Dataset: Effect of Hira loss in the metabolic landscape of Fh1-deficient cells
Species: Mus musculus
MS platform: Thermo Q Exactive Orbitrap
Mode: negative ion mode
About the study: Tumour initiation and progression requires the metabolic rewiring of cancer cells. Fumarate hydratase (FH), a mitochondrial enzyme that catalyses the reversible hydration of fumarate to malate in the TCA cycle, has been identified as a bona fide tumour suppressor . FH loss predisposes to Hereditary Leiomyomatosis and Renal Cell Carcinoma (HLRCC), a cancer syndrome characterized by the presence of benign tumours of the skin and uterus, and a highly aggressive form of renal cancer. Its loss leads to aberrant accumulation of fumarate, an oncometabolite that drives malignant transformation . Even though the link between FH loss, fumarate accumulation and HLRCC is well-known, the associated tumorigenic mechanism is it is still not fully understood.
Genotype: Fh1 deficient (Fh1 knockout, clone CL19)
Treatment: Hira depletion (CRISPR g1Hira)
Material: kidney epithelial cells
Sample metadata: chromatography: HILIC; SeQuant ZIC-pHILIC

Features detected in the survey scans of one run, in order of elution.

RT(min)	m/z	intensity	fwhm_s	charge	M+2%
10.44	251.166	1.8e5	139	-	-
10.44	254.079	1.3e5	13	-	-
10.44	636.146	1.0e5	10	-	-
10.44	228.100	9.0e4	12	-	-
10.44	179.046	9.0e4	9	-	-
10.46	93.035	1.1e6	8	-	-
10.46	272.090	8.4e5	20	1	-
10.46	517.166	3.4e5	30	1	-
10.46	444.076	1.9e5	18	-	-
10.46	262.087	1.6e5	15	-	-
10.46	305.938	1.4e5	16	-	-
10.46	73.569	1.0e5	13	-	-
10.46	135.541	9.9e4	14	-	-
10.46	139.023	9.5e4	7	-	-
10.48	168.028	4.3e5	10	-	-
10.48	147.043	2.8e5	10	-	-
10.48	257.079	1.3e5	10	-	-
10.48	824.249	1.3e5	13	-	-
10.48	189.077	1.2e5	47	-	-
10.48	475.113	1.2e5	14	-	-
10.48	129.541	1.1e5	12	-	-
10.48	246.018	9.7e4	24	-	-
10.50	357.134	4.0e5	10	-	-
10.50	295.094	3.0e5	14	-	-
10.50	260.024	2.3e5	10	-	-
10.50	315.082	2.1e5	9	-	-
10.50	335.075	1.9e5	12	-	-
10.50	809.157	1.9e5	7	-	-
10.50	133.087	1.2e5	37	-	-
10.50	205.160	1.2e5	54	-	-
10.50	127.040	1.2e5	59	-	-
10.50	460.027	9.5e4	5	-	-
10.52	78.959	2.6e5	13	-	-
10.52	125.900	2.5e5	10	-	-
10.52	418.071	1.8e5	10	-	-
10.52	419.012	1.1e5	6	-	-
10.52	306.214	1.1e5	7	-	-
10.52	245.972	9.9e4	8	-	-
10.54	110.985	7.0e5	10	-	-
10.54	121.041	3.3e5	45	-	-
10.54	153.036	1.4e5	6	-	-
10.54	94.982	1.0e5	16	-	-
10.54	141.003	9.8e4	20	-	-
10.54	258.039	8.1e4	6	-	-
10.56	320.012	3.9e5	14	-	-
10.56	188.963	2.0e5	13	-	-
10.56	266.941	1.7e5	13	-	-
10.56	397.989	1.1e5	15	-	-
10.58	275.089	5.8e5	9	1	-
10.58	488.163	4.6e5	12	1	-
10.58	307.115	2.1e5	12	-	-
10.58	267.073	1.2e5	16	-	-
10.58	88.004	1.1e5	31	-	-
10.58	329.062	8.3e4	13	-	-
10.60	131.083	3.7e5	9	-	-
10.60	232.060	1.5e5	9	-	-
10.62	188.057	1.1e6	10	1	-
10.62	174.089	6.0e5	9	-	-
10.62	125.900	2.4e5	7	-	-
10.62	198.955	1.6e5	80	-	-
10.62	538.148	1.5e5	8	-	-
10.62	155.072	1.1e5	14	-	-
10.62	198.992	1.0e5	22	-	-
10.62	176.818	8.3e4	5	-	-
10.64	297.048	2.2e5	186	-	-
10.64	187.073	2.0e5	9	-	-
10.64	116.035	1.8e5	16	-	-
10.64	99.056	1.1e5	43	-	-
10.65	247.094	6.6e5	10	1	-
10.65	76.970	3.7e5	124	-	-
10.65	254.883	2.5e5	14	-	-
10.65	539.148	1.7e5	15	-	-
10.65	208.935	1.4e5	10	-	-
10.67	635.144	3.5e5	25	-	-
10.67	80.917	2.0e5	20	-	-
10.67	175.061	1.2e5	57	-	-
10.67	312.973	1.1e5	12	-	-
10.67	126.905	1.1e5	20	-	-
10.67	206.047	9.3e4	13	-	-
10.67	258.922	8.5e4	17	-	-
10.69	172.958	1.1e6	16	-	-
10.69	194.906	4.2e5	17	-	-
10.69	262.071	2.0e5	9	-	-
10.69	204.052	1.7e5	9	-	-
10.69	114.056	9.9e4	36	-	-
10.69	272.884	8.2e4	10	-	-
10.71	243.063	3.2e5	9	-	-
10.71	74.025	2.9e5	7	-	-
10.71	95.980	2.7e5	128	-	-
10.71	125.900	2.0e5	6	-	-
10.71	71.014	1.8e5	89	-	-
10.71	154.948	1.7e5	14	-	-
10.71	235.954	1.7e5	13	-	-
10.71	116.929	1.5e5	17	-	-
10.71	126.056	9.0e4	37	-	-
10.73	103.999	8.8e5	136	-	-
10.73	88.040	5.6e5	6	-	-
10.73	341.110	4.1e5	24	-	-
10.73	252.885	2.5e5	14	-	-
10.73	265.084	1.9e5	9	-	-
10.73	232.925	1.3e5	17	-	-
10.73	421.037	1.0e5	17	-	-
10.73	132.868	9.4e4	9	-	-
10.73	110.000	9.2e4	15	-	-
10.73	221.150	8.3e4	25	-	-
10.75	344.006	1.5e5	9	-	-
10.75	132.024	1.1e5	12	-	-
10.75	173.958	1.0e5	17	-	-
10.75	383.974	9.6e4	8	-	-
10.75	423.034	8.8e4	14	-	-
10.75	264.161	7.9e4	20	-	-
10.77	305.997	2.1e5	8	-	-
10.77	132.037	1.7e5	10	-	-
10.77	217.036	1.1e5	36	-	-
10.79	474.148	6.9e5	9	1	-
10.79	160.062	4.2e5	14	-	-
10.79	78.959	4.0e5	5	-	-
10.79	178.816	1.4e5	15	-	-
10.79	268.740	9.0e4	10	-	-
10.81	125.900	2.3e5	6	-	-
10.81	404.106	2.3e5	19	1	-
10.81	342.113	1.0e5	10	-	-
10.83	209.013	7.8e5	10	-	-
10.83	87.009	4.1e5	21	-	-
10.83	291.084	2.8e5	10	-	-
10.85	88.040	1.0e6	14	-	-
10.85	122.985	8.2e5	6	-	-
10.85	74.025	2.7e5	10	-	-
10.85	272.055	1.9e5	7	-	-
10.85	133.028	1.3e5	10	-	-
10.87	489.144	3.2e5	25	-	-
10.89	115.004	5.7e5	16	-	-
10.89	114.020	2.7e5	20	-	-
10.89	329.031	1.9e5	9	-	-
10.92	174.041	1.1e6	10	1	-
10.92	242.080	1.3e5	22	-	-
10.92	187.025	1.3e5	38	-	-
10.92	218.036	1.2e5	15	-	-
10.92	244.047	1.0e5	19	-	-
10.92	213.017	7.9e4	10	-	-
10.94	343.092	4.3e5	10	-	-
10.94	196.073	2.5e5	10	-	-
10.94	74.991	1.4e5	86	-	-
10.94	98.974	1.1e5	16	-	-
10.94	180.067	8.7e4	37	-	-
10.94	96.967	8.2e4	13	-	-
10.96	168.043	1.1e6	23	1	-
10.96	280.036	7.0e5	16	-	-
10.96	200.070	3.4e5	24	-	-
10.96	548.193	3.2e5	13	1	-
10.96	166.028	8.8e4	20	-	-
10.96	322.037	8.8e4	15	-	-
10.96	93.001	8.2e4	35	-	-
10.98	228.065	8.3e5	23	-	-
10.98	226.049	4.8e5	21	-	-
10.98	427.126	4.3e5	14	1	-
10.98	125.900	2.8e5	20	-	-
10.98	365.125	2.7e5	14	-	-
10.98	138.980	1.7e5	22	-	-
10.98	576.214	1.0e5	10	-	-
10.98	731.258	8.1e4	9	-	-
11.00	349.121	3.3e5	21	-	-
11.00	382.551	3.1e5	12	2	-
11.00	132.868	1.6e5	7	-	-
11.00	766.109	1.3e5	10	-	-
11.00	180.952	1.1e5	17	-	-
11.00	672.210	9.6e4	15	-	-
11.00	426.163	8.3e4	9	-	-
11.00	270.099	7.9e4	24	-	-
11.02	296.039	4.2e5	12	-	-
11.02	181.015	1.3e5	9	-	-
11.02	449.108	1.3e5	14	-	-
11.02	192.023	9.2e4	14	-	-
11.04	173.009	4.8e5	10	-	-
11.04	95.962	1.6e5	24	-	-
11.04	211.134	1.1e5	23	-	-
11.04	229.060	9.9e4	16	-	-
11.04	226.068	8.3e4	15	-	-
11.06	78.957	1.2e5	17	-	-
11.08	104.035	9.7e5	17	-	-
11.10	225.077	1.3e5	23	-	-
11.10	199.002	8.6e4	7	-	-
11.10	218.013	8.1e4	5	-	-
11.12	74.025	2.1e5	6	-	-
11.12	545.189	2.1e5	10	-	-
11.12	728.256	9.9e4	5	-	-
11.12	423.031	9.8e4	23	-	-
11.12	177.092	8.2e4	68	-	-
11.12	151.051	8.2e4	19	-	-
11.14	165.020	1.1e6	173	1	-
11.14	329.125	4.2e5	45	-	-
11.14	370.082	3.3e5	10	-	-
11.14	215.093	1.3e5	42	-	-
11.14	308.099	1.0e5	14	-	-
11.14	172.062	9.2e4	15	-	-
11.16	128.036	9.3e5	40	-	-
11.16	325.126	5.6e5	12	-	-
11.16	280.104	4.4e5	9	1	-
11.16	284.099	4.3e5	16	-	-
11.16	363.099	3.3e5	12	-	-
11.16	243.028	3.3e5	8	-	-
11.16	369.122	2.5e5	15	-	-
11.16	164.036	2.4e5	43	-	-
11.16	244.120	2.0e5	28	-	-
11.16	227.093	2.0e5	38	-	-
11.16	298.115	2.0e5	20	-	-
11.16	350.166	1.8e5	10	-	-
11.16	84.045	1.5e5	7	-	-
11.16	188.057	1.3e5	9	-	-
11.16	331.073	9.6e4	28	-	-
11.16	174.077	8.4e4	12	-	-
11.17	242.052	7.6e5	16	-	-
11.17	362.123	7.3e5	10	-	-
11.17	167.997	5.0e5	9	-	-
11.17	141.020	3.8e5	22	-	-
11.17	725.254	3.2e5	10	-	-
11.17	185.057	2.7e5	8	-	-
11.17	288.084	2.5e5	9	-	-
11.17	283.106	2.5e5	18	-	-
11.17	177.041	2.5e5	22	-	-
11.17	124.008	2.3e5	14	-	-
11.17	291.050	1.8e5	8	-	-
11.17	253.033	1.6e5	9	-	-
11.17	460.169	1.6e5	6	-	-
11.17	249.055	1.3e5	9	-	-
11.17	309.085	1.3e5	8	-	-
11.17	471.080	1.2e5	5	-	-
11.17	409.177	1.1e5	6	-	-
11.17	334.126	9.9e4	16	-	-
11.17	255.088	8.2e4	12	-	-
11.19	277.034	9.1e5	9	1	-
11.19	269.090	7.5e5	9	-	-
11.19	304.062	6.8e5	13	1	-
11.19	401.077	5.4e5	7	-	-
11.19	205.053	4.3e5	12	-	-
11.19	125.025	4.0e5	9	-	-
11.19	321.088	3.8e5	24	-	-
11.19	221.013	3.6e5	10	-	-
11.19	278.982	3.5e5	13	-	-
11.19	91.778	3.5e5	8	-	-
11.19	328.059	3.3e5	16	-	-
11.19	125.900	3.2e5	17	-	-
11.19	154.028	3.1e5	12	-	-
11.19	417.189	2.5e5	16	-	-
11.19	332.599	2.4e5	6	-	-
11.19	333.060	1.8e5	6	-	-
11.19	242.567	1.8e5	5	-	-
11.19	564.169	1.8e5	8	-	-
11.19	573.211	1.6e5	13	-	-
11.19	457.138	1.5e5	7	-	-
11.19	254.104	1.3e5	17	-	-
11.19	131.046	1.3e5	15	-	-
11.19	386.183	1.3e5	17	-	-
11.19	722.249	1.2e5	7	-	-
11.19	188.093	1.2e5	16	-	-
11.19	170.102	1.2e5	12	-	-
11.19	254.079	1.1e5	9	-	-
11.19	315.109	1.0e5	8	-	-
11.19	194.119	1.0e5	16	-	-
11.19	219.049	9.7e4	9	-	-
11.19	301.130	9.6e4	18	-	-
11.19	211.002	9.3e4	6	-	-
11.19	91.529	9.1e4	5	-	-
11.21	258.983	9.1e5	18	-	-
11.21	349.163	7.9e5	15	-	-
11.21	555.156	7.3e5	7	1	-
11.21	445.084	7.3e5	9	1	-
11.21	360.012	6.9e5	13	-	-
11.21	122.025	6.3e5	13	-	-
11.21	225.062	4.9e5	7	-	-
11.21	201.038	4.9e5	8	-	-
11.21	546.174	4.4e5	8	-	-
11.21	265.149	4.2e5	14	-	-
11.21	80.965	3.8e5	44	-	-
11.21	157.014	3.7e5	12	-	-
11.21	554.160	3.7e5	8	-	-
11.21	419.087	2.6e5	6	-	-
11.21	354.995	2.5e5	10	-	-
11.21	239.078	2.4e5	9	-	-
11.21	317.001	1.9e5	9	-	-
11.21	127.051	1.8e5	30	-	-
11.21	311.114	1.7e5	15	-	-
11.21	334.092	1.7e5	7	-	-
11.21	418.173	1.7e5	18	-	-
11.21	214.049	1.6e5	12	-	-
11.21	234.159	1.4e5	84	-	-
11.21	191.057	1.4e5	50	-	-
11.21	463.095	1.4e5	8	-	-
11.21	263.039	1.4e5	10	-	-
11.21	242.104	1.3e5	31	-	-
11.21	204.056	1.2e5	7	-	-
11.21	487.101	1.2e5	7	-	-
11.21	325.185	1.2e5	10	-	-
11.21	298.990	1.2e5	5	-	-
11.21	99.022	1.0e5	17	-	-
11.21	306.216	9.6e4	18	-	-
11.23	351.071	1.1e6	8	1	-
11.23	166.015	8.2e5	10	-	-
11.23	274.105	5.1e5	8	-	-
11.23	352.998	4.8e5	9	-	-
11.23	113.025	3.6e5	22	-	-
11.23	111.009	2.3e5	36	-	-
11.23	363.075	2.2e5	7	-	-
11.23	444.087	2.1e5	7	-	-
11.23	438.985	2.0e5	13	-	-
11.23	390.145	1.8e5	9	-	-
11.23	356.993	1.7e5	12	-	-
11.23	273.157	1.7e5	6	-	-
11.23	123.057	1.6e5	8	-	-
11.23	110.985	1.4e5	9	-	-
11.23	185.093	1.1e5	7	-	-
11.23	311.169	1.1e5	13	-	-
11.23	245.028	9.5e4	10	-	-
11.23	95.976	9.0e4	8	-	-
11.25	193.036	6.6e5	16	-	-
11.25	346.057	5.4e5	15	1	-
11.25	134.047	5.4e5	21	-	-
11.25	212.963	4.9e5	9	-	-
11.25	80.917	3.5e5	23	-	-
11.25	300.049	3.4e5	10	-	-
11.25	253.051	3.3e5	7	-	-
11.25	478.091	1.9e5	8	-	-
11.25	226.109	1.2e5	27	-	-
11.25	549.058	9.9e4	6	-	-
11.25	230.973	9.5e4	5	-	-
11.25	156.031	8.6e4	12	-	-
11.25	169.066	8.3e4	13	-	-
11.25	144.030	8.2e4	16	-	-
11.25	162.041	8.0e4	24	-	-
11.27	87.045	9.4e5	83	-	-
11.27	260.981	7.7e5	17	-	-
11.27	78.919	4.4e5	23	-	-
11.27	159.030	3.5e5	46	-	-
11.27	473.240	9.5e4	13	-	-
11.27	180.066	9.5e4	3	-	-
11.29	117.025	3.1e5	9	-	-
11.29	326.962	2.0e5	13	-	-
11.29	74.024	1.8e5	5	-	-
11.29	88.988	1.5e5	24	-	-
11.29	100.041	1.4e5	135	-	-
11.29	155.108	1.3e5	15	-	-
11.29	185.970	8.0e4	5	-	-
11.31	183.975	6.6e5	9	-	-
11.31	117.015	4.2e5	9	-	-
11.31	231.088	1.8e5	23	-	-
11.31	231.052	1.8e5	6	-	-
11.31	117.013	1.7e5	8	-	-
11.31	170.083	1.5e5	18	-	-
11.31	135.030	1.0e5	13	-	-
11.33	271.105	6.1e5	12	1	-
11.33	117.023	4.4e5	10	-	-
11.33	120.013	3.5e5	12	-	-
11.33	105.936	2.7e5	126	-	-
11.33	117.052	1.7e5	9	-	-
11.33	238.128	1.5e5	14	-	-
11.33	171.041	1.4e5	17	-	-
11.33	151.985	8.1e4	9	-	-
11.35	99.009	1.1e6	10	-	-
11.35	92.022	1.2e5	35	-	-
11.35	155.002	1.1e5	27	-	-
11.35	194.083	9.0e4	49	-	-
11.35	199.134	8.5e4	15	-	-
11.35	192.067	7.8e4	14	-	-
11.37	323.029	4.9e5	13	1	-
11.37	558.066	1.8e5	15	-	-
11.39	133.014	3.3e5	10	-	-
11.39	235.954	1.4e5	6	-	-
11.39	306.063	1.0e5	8	-	-
11.39	206.047	9.5e4	16	-	-
11.39	208.935	8.9e4	6	-	-
11.39	173.958	8.7e4	14	-	-
11.39	185.065	8.0e4	15	-	-
11.41	103.999	9.4e5	53	-	-
11.41	78.959	5.7e5	6	-	-
11.41	103.004	4.0e5	13	-	-
11.41	134.061	2.1e5	535	-	-
11.41	74.025	1.9e5	38	-	-
11.41	154.037	1.4e5	10	-	-
11.41	263.098	9.5e4	9	-	-
11.41	145.124	9.2e4	44	-	-
11.42	274.105	3.7e5	8	-	-
11.42	251.004	2.9e5	7	-	-
11.42	163.025	1.8e5	12	-	-
11.42	201.041	1.7e5	10	-	-
11.42	173.009	1.4e5	10	-	-
11.42	335.080	1.2e5	9	-	-
11.42	103.040	1.1e5	32	-	-
11.42	132.868	9.8e4	27	-	-
11.44	172.025	4.6e5	23	-	-
11.44	342.957	3.8e5	7	-	-
11.44	409.016	2.4e5	7	-	-
11.44	328.982	1.7e5	8	-	-
11.44	446.092	1.1e5	7	-	-
11.44	349.055	1.0e5	7	-	-
11.44	326.943	9.0e4	6	-	-
11.44	224.791	8.9e4	26	-	-
11.44	407.124	8.7e4	9	-	-
11.46	228.958	5.8e5	7	-	-
11.46	174.947	5.5e5	7	-	-
11.46	317.029	2.6e5	7	-	-
